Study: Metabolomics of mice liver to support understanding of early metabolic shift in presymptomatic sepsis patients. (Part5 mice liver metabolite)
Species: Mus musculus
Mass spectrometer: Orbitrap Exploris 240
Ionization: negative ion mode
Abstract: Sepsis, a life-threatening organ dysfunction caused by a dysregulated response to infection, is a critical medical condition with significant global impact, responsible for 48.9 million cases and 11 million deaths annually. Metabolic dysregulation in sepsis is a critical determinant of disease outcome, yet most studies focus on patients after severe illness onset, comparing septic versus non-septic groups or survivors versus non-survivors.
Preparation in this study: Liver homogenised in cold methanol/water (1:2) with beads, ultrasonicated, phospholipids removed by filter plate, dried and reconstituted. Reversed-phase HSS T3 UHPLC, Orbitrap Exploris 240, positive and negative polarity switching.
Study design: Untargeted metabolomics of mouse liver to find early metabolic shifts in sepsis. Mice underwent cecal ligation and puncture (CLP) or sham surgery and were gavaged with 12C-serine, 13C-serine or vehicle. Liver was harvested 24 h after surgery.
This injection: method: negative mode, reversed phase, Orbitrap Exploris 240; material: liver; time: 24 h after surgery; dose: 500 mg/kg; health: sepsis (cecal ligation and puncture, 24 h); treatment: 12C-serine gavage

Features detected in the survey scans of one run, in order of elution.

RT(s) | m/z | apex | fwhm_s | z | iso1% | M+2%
2 | 328.791 | 5.3e4 | 3 | - | - | -
2 | 310.858 | 4.1e4 | 5 | - | - | -
4 | 196.885 | 3.0e4 | 11 | - | - | -
5 | 134.895 | 6.7e4 | 6 | - | - | -
5 | 255.822 | 3.0e4 | 9 | - | - | -
5 | 161.850 | 1.3e5 | 8 | - | - | -
5 | 195.811 | 4.7e4 | 7 | - | - | -
5 | 199.805 | 3.2e4 | 6 | - | - | -
6 | 123.878 | 6.7e4 | 11 | - | - | -
6 | 179.842 | 3.0e4 | 7 | - | - | -
7 | 163.847 | 1.5e5 | 9 | - | - | -
7 | 169.925 | 1.1e5 | 11 | - | - | -
7 | 129.867 | 1.0e5 | 9 | - | - | -
7 | 347.832 | 6.6e4 | 10 | - | - | -
7 | 197.808 | 5.9e4 | 7 | - | - | -
7 | 242.887 | 5.0e4 | 8 | - | - | -
7 | 209.834 | 1.3e5 | 8 | - | - | -
7 | 213.873 | 7.9e4 | 9 | - | - | -
7 | 148.879 | 7.8e4 | 8 | - | - | -
7 | 238.875 | 5.7e4 | 8 | - | - | -
7 | 165.844 | 4.8e4 | 8 | - | - | -
8 | 187.874 | 1.2e5 | 9 | - | - | -
8 | 342.833 | 3.7e4 | 8 | - | - | -
8 | 210.879 | 2.9e4 | 6 | - | - | -
9 | 98.907 | 1.6e5 | 4 | - | - | -
9 | 219.863 | 1.1e5 | 8 | - | - | -
10 | 219.952 | 7.1e4 | 15 | - | - | -
10 | 143.884 | 7.0e4 | 8 | - | - | -
10 | 136.902 | 5.3e4 | 8 | - | - | -
10 | 131.951 | 4.7e4 | 14 | - | - | -
10 | 525.809 | 4.9e4 | 9 | - | - | -
11 | 654.720 | 6.8e4 | 10 | 1 | 34 | -
11 | 117.936 | 5.6e4 | 57 | - | - | -
11 | 203.906 | 5.0e4 | 12 | - | - | -
11 | 646.686 | 3.7e4 | 9 | - | - | -
11 | 464.796 | 3.2e4 | 47 | - | - | -
11 | 178.904 | 3.1e4 | 13 | - | - | -
12 | 143.935 | 1.5e5 | 59 | - | - | -
12 | 274.859 | 1.1e5 | 47 | 1 | 18 | -
12 | 263.866 | 5.0e4 | 37 | - | - | -
12 | 500.785 | 4.4e4 | 11 | - | - | -
12 | 185.947 | 3.4e4 | 14 | - | - | -
12 | 162.934 | 3.1e4 | 16 | - | - | -
12 | 533.775 | 2.9e4 | 11 | - | - | -
12 | 349.868 | 1.1e5 | 8 | - | - | -
12 | 611.718 | 9.9e4 | 11 | - | - | -
12 | 334.864 | 9.5e4 | 9 | - | - | -
12 | 188.933 | 9.5e4 | 12 | - | - | -
12 | 138.907 | 8.5e4 | 14 | - | - | -
12 | 121.913 | 8.3e4 | 11 | - | - | -
12 | 330.888 | 7.9e4 | 11 | - | - | -
12 | 335.862 | 7.6e4 | 11 | - | - | -
12 | 200.933 | 7.5e4 | 42 | - | - | -
12 | 207.919 | 7.3e4 | 10 | - | - | -
12 | 100.904 | 6.8e4 | 9 | - | - | -
12 | 184.957 | 6.6e4 | 13 | - | - | -
12 | 262.858 | 6.5e4 | 16 | - | - | -
12 | 316.870 | 6.4e4 | 6 | - | - | -
12 | 280.869 | 6.2e4 | 7 | - | - | -
12 | 188.942 | 6.2e4 | 11 | - | - | -
12 | 346.865 | 5.6e4 | 52 | - | - | -
12 | 100.953 | 5.5e4 | 15 | - | - | -
12 | 509.798 | 4.6e4 | 6 | - | - | -
12 | 321.872 | 4.6e4 | 11 | - | - | -
12 | 209.927 | 4.4e4 | 22 | - | - | -
12 | 339.838 | 4.4e4 | 25 | - | - | -
12 | 123.911 | 4.2e4 | 11 | - | - | -
12 | 492.794 | 3.9e4 | 12 | - | - | -
12 | 306.869 | 3.9e4 | 11 | - | - | -
12 | 566.721 | 3.7e4 | 14 | - | - | -
12 | 264.874 | 3.7e4 | 7 | - | - | -
12 | 108.936 | 3.4e4 | 21 | - | - | -
12 | 599.718 | 3.2e4 | 18 | - | - | -
12 | 198.803 | 3.0e4 | 11 | - | - | -
13 | 144.943 | 1.7e5 | 13 | - | - | -
13 | 100.905 | 1.4e5 | 11 | - | - | -
13 | 461.795 | 1.3e5 | 42 | 1 | 27 | -
13 | 362.875 | 1.1e5 | 15 | 1 | 25 | -
13 | 182.897 | 1.0e5 | 19 | - | - | -
13 | 482.790 | 1.0e5 | 9 | - | - | -
13 | 554.720 | 9.5e4 | 8 | 1 | 22 | 58
13 | 232.931 | 8.4e4 | 10 | - | - | -
13 | 148.919 | 7.8e4 | 58 | - | - | -
13 | 498.785 | 7.6e4 | 16 | - | - | -
13 | 159.887 | 7.6e4 | 17 | - | - | -
13 | 408.789 | 7.4e4 | 11 | - | - | -
13 | 163.929 | 6.5e4 | 11 | - | - | -
13 | 484.789 | 6.0e4 | 13 | - | - | -
13 | 189.932 | 5.7e4 | 16 | - | - | -
13 | 270.866 | 5.5e4 | 15 | - | - | -
13 | 153.900 | 5.4e4 | 18 | - | - | -
13 | 168.946 | 4.5e4 | 34 | - | - | -
13 | 292.869 | 4.1e4 | 8 | - | - | -
13 | 142.897 | 4.1e4 | 9 | - | - | -
13 | 420.790 | 3.7e4 | 15 | - | - | -
13 | 229.937 | 3.6e4 | 40 | - | - | -
13 | 486.786 | 3.4e4 | 10 | - | - | -
13 | 447.814 | 3.4e4 | 12 | - | - | -
13 | 322.879 | 3.4e4 | 10 | - | - | -
13 | 343.870 | 3.2e4 | 19 | - | - | -
13 | 325.833 | 3.2e4 | 13 | - | - | -
13 | 300.832 | 3.1e4 | 8 | - | - | -
13 | 558.716 | 3.1e4 | 9 | - | - | -
14 | 324.835 | 3.0e4 | 8 | - | - | -
14 | 170.871 | 1.5e5 | 23 | - | - | -
14 | 416.797 | 1.2e5 | 18 | - | - | -
14 | 128.878 | 9.1e4 | 24 | - | - | -
14 | 298.835 | 8.4e4 | 11 | - | - | -
14 | 252.830 | 6.7e4 | 11 | - | - | -
14 | 197.890 | 6.1e4 | 20 | - | - | -
14 | 92.920 | 5.8e4 | 12 | - | - | -
14 | 349.836 | 5.7e4 | 8 | - | - | -
14 | 562.728 | 5.4e4 | 11 | - | - | -
14 | 161.885 | 5.1e4 | 20 | - | - | -
14 | 340.854 | 4.3e4 | 13 | - | - | -
14 | 476.819 | 3.9e4 | 10 | - | - | -
14 | 564.727 | 3.4e4 | 23 | - | - | -
14 | 552.724 | 3.1e4 | 13 | - | - | -
14 | 310.825 | 3.1e4 | 6 | - | - | -
14 | 476.777 | 2.9e4 | 16 | - | - | -
14 | 149.887 | 2.9e4 | 20 | - | - | -
15 | 172.868 | 1.0e5 | 23 | - | - | -
15 | 453.787 | 9.4e4 | 24 | - | - | -
15 | 328.827 | 8.6e4 | 13 | - | - | -
15 | 316.801 | 5.6e4 | 12 | - | - | -
15 | 196.805 | 3.3e4 | 9 | - | - | -
16 | 159.869 | 1.3e5 | 24 | - | - | -
16 | 210.885 | 8.9e4 | 22 | - | - | -
16 | 255.770 | 5.5e4 | 12 | - | - | -
16 | 172.938 | 4.3e4 | 35 | - | - | -
16 | 253.773 | 3.9e4 | 16 | - | - | -
16 | 318.798 | 3.7e4 | 13 | - | - | -
16 | 257.768 | 3.0e4 | 11 | - | - | -
17 | 197.940 | 1.0e5 | 39 | - | - | -
17 | 138.860 | 8.5e4 | 19 | - | - | -
17 | 236.759 | 5.3e4 | 16 | - | - | -
17 | 418.796 | 3.0e4 | 44 | - | - | -
17 | 334.838 | 1.2e5 | 22 | - | - | -
17 | 230.766 | 1.2e5 | 16 | - | - | -
17 | 212.882 | 5.7e4 | 23 | - | - | -
17 | 336.836 | 4.7e4 | 32 | - | - | -
17 | 180.879 | 4.3e4 | 18 | - | - | -
17 | 342.871 | 4.1e4 | 20 | - | - | -
17 | 159.916 | 3.1e4 | 12 | - | - | -
17 | 169.945 | 3.0e4 | 42 | - | - | -
18 | 126.881 | 1.4e5 | 20 | - | - | -
18 | 178.880 | 7.6e4 | 23 | - | - | -
18 | 199.936 | 6.2e4 | 43 | - | - | -
18 | 193.877 | 4.1e4 | 15 | - | - | -
18 | 459.799 | 3.3e4 | 32 | - | - | -
18 | 305.860 | 3.1e4 | 18 | - | - | -
18 | 387.794 | 3.0e4 | 22 | - | - | -
19 | 234.761 | 1.4e5 | 13 | - | - | -
19 | 196.941 | 1.1e5 | 43 | - | - | -
19 | 142.947 | 4.7e4 | 30 | - | - | -
19 | 297.827 | 4.0e4 | 26 | - | - | -
19 | 424.805 | 3.0e4 | 10 | - | - | -
22 | 154.947 | 1.5e5 | 52 | - | - | -
26 | 215.927 | 4.1e4 | 33 | - | - | -
27 | 102.934 | 1.5e5 | 30 | - | - | -
27 | 192.929 | 7.3e4 | 37 | - | - | -
27 | 104.929 | 7.0e4 | 11 | - | - | -
27 | 309.856 | 6.1e4 | 51 | - | - | -
27 | 148.939 | 3.4e4 | 21 | - | - | -
27 | 660.710 | 3.0e4 | 35 | - | - | -
27 | 126.952 | 2.9e4 | 32 | - | - | -
32 | 133.907 | 1.3e5 | 19 | - | - | -
32 | 463.794 | 1.2e5 | 47 | - | - | -
32 | 315.864 | 1.0e5 | 44 | - | - | -
32 | 151.897 | 5.0e4 | 35 | - | - | -
32 | 87.925 | 4.6e4 | 56 | - | - | -
32 | 216.871 | 3.8e4 | 11 | - | - | -
32 | 224.921 | 3.5e4 | 10 | - | - | -
32 | 119.908 | 3.4e4 | 6 | - | - | -
34 | 195.907 | 4.9e4 | 35 | - | - | -
39 | 133.907 | 1.1e5 | 5 | - | - | -
41 | 102.934 | 8.4e4 | 6 | - | - | -
41 | 191.867 | 3.2e4 | 42 | - | - | -
44 | 197.808 | 5.1e4 | 34 | - | - | -
44 | 107.907 | 3.1e4 | 17 | - | - | -
44 | 123.902 | 1.6e5 | 50 | - | - | -
44 | 257.819 | 4.8e4 | 38 | - | - | -
44 | 171.879 | 4.8e4 | 31 | - | - | -
46 | 126.874 | 3.9e4 | 30 | - | - | -
47 | 123.878 | 1.0e5 | 34 | - | - | -
47 | 102.934 | 7.5e4 | 7 | - | - | -
47 | 455.786 | 3.9e4 | 42 | - | - | -
49 | 228.846 | 5.2e4 | 33 | - | - | -
49 | 159.894 | 3.4e4 | 21 | - | - | -
51 | 283.856 | 4.2e4 | 22 | - | - | -
51 | 93.909 | 3.2e4 | 36 | - | - | -
52 | 189.871 | 1.4e5 | 40 | - | - | -
52 | 223.902 | 1.4e5 | 45 | - | - | -
52 | 133.907 | 1.2e5 | 13 | - | - | -
52 | 293.885 | 1.1e5 | 18 | - | - | -
52 | 173.926 | 1.1e5 | 4 | - | - | -
52 | 144.923 | 1.0e5 | 7 | - | - | -
52 | 143.884 | 1.0e5 | 34 | - | - | -
52 | 91.912 | 1.0e5 | 49 | - | - | -
52 | 265.890 | 9.2e4 | 23 | - | - | -
